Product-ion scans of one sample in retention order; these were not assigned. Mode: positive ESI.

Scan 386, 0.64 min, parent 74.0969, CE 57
74.0969 | 100
57.0705 | 4

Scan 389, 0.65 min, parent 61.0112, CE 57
61.0112 | 100
59.9670 | 5

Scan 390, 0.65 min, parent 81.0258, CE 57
65.9941 | 100
64.9862 | 4
64.0149 | 7
63.0070 | 23

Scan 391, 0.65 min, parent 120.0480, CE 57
103.0548 | 89
69.8269 | 75
65.0393 | 100

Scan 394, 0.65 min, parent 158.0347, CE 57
140.0526 | 2
105.0448 | 2
98.0967 | 2
95.0496 | 3
80.0249 | 62
80.0208 | 19
79.0217 | 100
65.0016 | 6
64.9976 | 5
63.9983 | 29
62.0143 | 5
61.0112 | 8

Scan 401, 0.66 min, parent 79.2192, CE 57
63.9983 | 100
62.9905 | 4
62.0191 | 7
61.0112 | 23

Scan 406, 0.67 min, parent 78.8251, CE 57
63.9983 | 100
62.9905 | 4
62.0190 | 8
61.0112 | 24

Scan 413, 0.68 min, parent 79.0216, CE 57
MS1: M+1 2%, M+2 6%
79.0217 | 90
63.9983 | 100
62.9905 | 4
62.0191 | 7
61.0112 | 23

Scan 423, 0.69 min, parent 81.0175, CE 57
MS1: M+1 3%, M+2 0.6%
81.0175 | 94
65.9941 | 100
64.9864 | 4
64.0149 | 7
63.0071 | 24

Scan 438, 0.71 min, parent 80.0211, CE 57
80.0251 | 100
80.0210 | 26
65.0017 | 51
64.9977 | 43
63.9983 | 63
63.0224 | 9
63.0184 | 3
62.9906 | 3
62.0146 | 26
62.0106 | 11

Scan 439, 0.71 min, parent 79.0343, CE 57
63.9983 | 100
62.9905 | 4
62.0191 | 7
61.0112 | 24

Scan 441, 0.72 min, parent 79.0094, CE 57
63.9983 | 100
62.9905 | 4
62.0191 | 8
61.0113 | 22

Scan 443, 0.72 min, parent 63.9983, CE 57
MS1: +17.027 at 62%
63.9983 | 100
61.4340 | 2
60.7915 | 2
59.9671 | 7
57.3059 | 2
50.1262 | 2

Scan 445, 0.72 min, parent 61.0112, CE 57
61.0482 | 2
61.0403 | 14
61.0113 | 100
59.9670 | 4

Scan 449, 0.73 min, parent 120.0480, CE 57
103.0546 | 100
91.0549 | 32
65.0391 | 93

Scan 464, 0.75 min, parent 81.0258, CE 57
65.9941 | 100
64.9863 | 4
64.0148 | 7
63.0070 | 23

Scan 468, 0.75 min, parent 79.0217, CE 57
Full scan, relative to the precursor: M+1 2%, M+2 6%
79.0217 | 95
63.9983 | 100
62.9905 | 4
62.0191 | 7
61.0113 | 23

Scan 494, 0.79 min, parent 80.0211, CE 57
80.0210 | 40
65.0017 | 87
64.9977 | 66
63.9983 | 100
63.0224 | 13
63.0185 | 5
62.9905 | 4
62.0146 | 44
62.0107 | 15

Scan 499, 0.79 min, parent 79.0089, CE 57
63.9983 | 100
62.9905 | 4
62.0191 | 8
61.0113 | 24

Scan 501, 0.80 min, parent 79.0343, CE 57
63.9983 | 100
62.9905 | 4
62.0191 | 7
61.0113 | 24

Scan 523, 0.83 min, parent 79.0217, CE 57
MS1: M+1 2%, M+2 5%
79.0217 | 93
63.9983 | 100
62.9905 | 3
62.0191 | 7
61.0113 | 23

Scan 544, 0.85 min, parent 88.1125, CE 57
88.1125 | 100
71.0497 | 5
70.0658 | 8
60.0814 | 4

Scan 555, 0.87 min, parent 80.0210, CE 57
80.0249 | 100
80.0209 | 28
65.0015 | 55
64.9976 | 41
63.9983 | 64
63.0223 | 8
63.0184 | 3
62.9906 | 2
62.0145 | 28
62.0105 | 10

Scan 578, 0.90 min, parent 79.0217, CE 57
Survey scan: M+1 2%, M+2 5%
79.0217 | 95
63.9983 | 100
62.9904 | 4
62.0190 | 7
61.0112 | 23

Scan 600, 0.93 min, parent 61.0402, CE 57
61.0402 | 100
61.0113 | 11

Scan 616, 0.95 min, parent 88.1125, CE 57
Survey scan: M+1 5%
88.1126 | 100
70.0656 | 9
60.0814 | 5

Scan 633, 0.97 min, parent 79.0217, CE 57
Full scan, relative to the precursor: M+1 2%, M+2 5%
79.0217 | 96
63.9983 | 100
62.9905 | 4
62.0191 | 7
61.0112 | 24

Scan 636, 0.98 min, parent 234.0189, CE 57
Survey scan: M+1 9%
234.0187 | 100
216.9915 | 2
190.9770 | 1
176.9608 | 1
175.9661 | 1
163.9657 | 1
136.9550 | 1
125.9922 | 1
110.9814 | 1
69.0454 | 1
59.0608 | 1

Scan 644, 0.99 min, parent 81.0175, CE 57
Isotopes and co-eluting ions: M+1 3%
81.0175 | 99
65.9941 | 100
64.9863 | 3
64.0149 | 7
63.0071 | 25

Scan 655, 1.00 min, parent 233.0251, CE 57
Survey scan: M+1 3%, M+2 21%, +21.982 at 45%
233.0250 | 100
215.9983 | 1
215.0480 | 1
189.9833 | 1
169.0612 | 1
162.9720 | 1
135.9612 | 1
130.0323 | 1
114.0375 | 1
112.0218 | 1
84.0448 | 2
58.9956 | 1

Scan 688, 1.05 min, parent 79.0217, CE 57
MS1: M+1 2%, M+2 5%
79.0217 | 95
63.9983 | 100
62.9906 | 4
62.0191 | 7
61.0113 | 23

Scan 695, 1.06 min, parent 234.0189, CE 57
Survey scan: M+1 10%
234.0188 | 100
216.9930 | 2
196.0441 | 1
190.9767 | 1
176.9605 | 1
175.9656 | 1
163.9657 | 1
153.0147 | 1
136.9551 | 1
125.9921 | 1
110.9813 | 1
69.0452 | 1
59.0609 | 1

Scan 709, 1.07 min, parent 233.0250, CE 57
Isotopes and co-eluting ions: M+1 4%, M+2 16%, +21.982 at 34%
233.0249 | 100
215.9987 | 1
189.9835 | 1
173.0924 | 1
162.9724 | 1
161.9683 | 1
135.9610 | 1
116.0707 | 2
88.0759 | 1
84.0447 | 1
82.0370 | 1
81.0336 | 1
69.0452 | 1
56.0501 | 2

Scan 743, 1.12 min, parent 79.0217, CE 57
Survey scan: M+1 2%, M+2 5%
79.0217 | 94
63.9983 | 100
62.9905 | 4
62.0190 | 7
61.0112 | 22

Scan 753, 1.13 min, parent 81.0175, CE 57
81.0175 | 98
65.9941 | 100
64.9863 | 4
64.0148 | 7
63.0070 | 25

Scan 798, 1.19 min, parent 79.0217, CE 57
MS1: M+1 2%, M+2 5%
79.0217 | 92
63.9983 | 100
62.9905 | 4
62.0190 | 7
61.0112 | 24

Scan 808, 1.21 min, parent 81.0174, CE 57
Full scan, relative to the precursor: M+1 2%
81.0175 | 100
65.9941 | 98
64.9862 | 4
64.0148 | 7
63.0070 | 23

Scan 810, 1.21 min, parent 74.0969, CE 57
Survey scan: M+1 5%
74.0970 | 100
57.0705 | 3

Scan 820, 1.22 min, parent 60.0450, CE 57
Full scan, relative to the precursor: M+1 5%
60.0814 | 2
60.0450 | 100
59.9536 | 1

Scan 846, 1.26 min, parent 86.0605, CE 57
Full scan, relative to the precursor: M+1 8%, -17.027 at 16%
86.0605 | 100
79.0165 | 1
69.0341 | 9
68.0500 | 1

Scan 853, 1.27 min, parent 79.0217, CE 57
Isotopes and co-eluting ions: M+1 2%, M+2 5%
79.0217 | 97
63.9983 | 100
62.9906 | 4
62.0191 | 7
61.0113 | 25

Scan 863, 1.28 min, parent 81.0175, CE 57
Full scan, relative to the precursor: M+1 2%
81.0175 | 95
65.9941 | 100
64.9863 | 4
64.0148 | 7
63.0070 | 24

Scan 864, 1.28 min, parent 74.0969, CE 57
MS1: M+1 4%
74.0970 | 100
57.0705 | 3

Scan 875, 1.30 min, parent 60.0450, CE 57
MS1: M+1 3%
60.0450 | 100
52.0252 | 1

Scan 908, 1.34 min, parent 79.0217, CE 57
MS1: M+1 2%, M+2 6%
79.0217 | 97
63.9983 | 100
62.9905 | 4
62.0191 | 7
61.0113 | 22

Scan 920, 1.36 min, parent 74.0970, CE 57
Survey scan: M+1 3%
74.0970 | 100
57.0704 | 3
57.0382 | 1
56.0501 | 1

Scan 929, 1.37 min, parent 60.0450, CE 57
60.0813 | 2
60.0450 | 100

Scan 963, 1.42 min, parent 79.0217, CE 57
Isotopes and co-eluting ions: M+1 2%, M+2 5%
79.0217 | 94
63.9983 | 100
62.9906 | 4
62.0191 | 8
61.0113 | 23

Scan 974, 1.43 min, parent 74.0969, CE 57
74.0969 | 100
61.4349 | 1
59.0735 | 2
58.0658 | 3
57.0705 | 3
56.0499 | 1

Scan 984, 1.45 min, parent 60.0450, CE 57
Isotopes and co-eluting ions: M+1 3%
60.0814 | 2
60.0450 | 100

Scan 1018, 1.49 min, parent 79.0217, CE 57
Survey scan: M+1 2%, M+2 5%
79.0217 | 96
63.9983 | 100
62.9905 | 4
62.0191 | 8
61.0112 | 24

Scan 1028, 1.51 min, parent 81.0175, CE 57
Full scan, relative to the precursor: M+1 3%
81.0175 | 97
65.9941 | 100
64.9862 | 4
64.0149 | 7
63.0070 | 23

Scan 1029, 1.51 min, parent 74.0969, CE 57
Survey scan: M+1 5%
74.0969 | 100
59.0735 | 7
58.0657 | 11
57.0704 | 2
56.0498 | 1

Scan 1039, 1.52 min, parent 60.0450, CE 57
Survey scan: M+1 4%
60.0814 | 2
60.0450 | 100

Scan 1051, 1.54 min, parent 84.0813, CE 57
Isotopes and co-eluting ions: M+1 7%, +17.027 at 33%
84.0813 | 100
82.0656 | 2
71.9926 | 1
67.0548 | 2
56.0501 | 6

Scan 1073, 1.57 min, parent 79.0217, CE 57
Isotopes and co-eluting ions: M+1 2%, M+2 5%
79.0217 | 95
63.9983 | 100
62.9905 | 4
62.0191 | 7
61.0112 | 22

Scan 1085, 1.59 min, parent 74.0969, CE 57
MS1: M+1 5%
74.0970 | 100
59.0735 | 1
58.0657 | 2
57.0704 | 2

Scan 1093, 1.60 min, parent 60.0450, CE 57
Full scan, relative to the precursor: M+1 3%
60.0814 | 2
60.0673 | 1
60.0450 | 100

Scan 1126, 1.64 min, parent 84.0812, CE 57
84.0813 | 100
56.0501 | 44
53.9441 | 7

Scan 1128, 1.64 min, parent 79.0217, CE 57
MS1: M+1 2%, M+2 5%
79.0217 | 95
63.9983 | 100
62.9905 | 4
62.0191 | 8
61.0113 | 22

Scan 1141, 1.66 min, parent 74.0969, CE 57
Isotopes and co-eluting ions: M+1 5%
74.0970 | 100
57.0705 | 12
56.0500 | 1

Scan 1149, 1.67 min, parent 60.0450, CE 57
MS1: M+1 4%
60.0814 | 4
60.0450 | 100

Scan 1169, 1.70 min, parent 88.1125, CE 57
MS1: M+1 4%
88.1125 | 100
70.0657 | 9
60.0815 | 4

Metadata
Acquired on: Thermo Q Exactive HF hybrid Orbitrap
Preparation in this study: Drugs (64 mM DMSO stocks) added to BHI at 20 µM; supernatant 20 µL extracted; HILIC (BEH Amide), Q Exactive HF, ESI+ and ESI-, full MS-ddMS2, 60-900 m/z; MS-DIAL.
Run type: pooled QC
Sample: factor: Pool; material: Media; chromatography: HILIC; ACQUITY UPLC BEH Amide (150 x 2.1mm,1.7um); sample source: bacterial growth media
Data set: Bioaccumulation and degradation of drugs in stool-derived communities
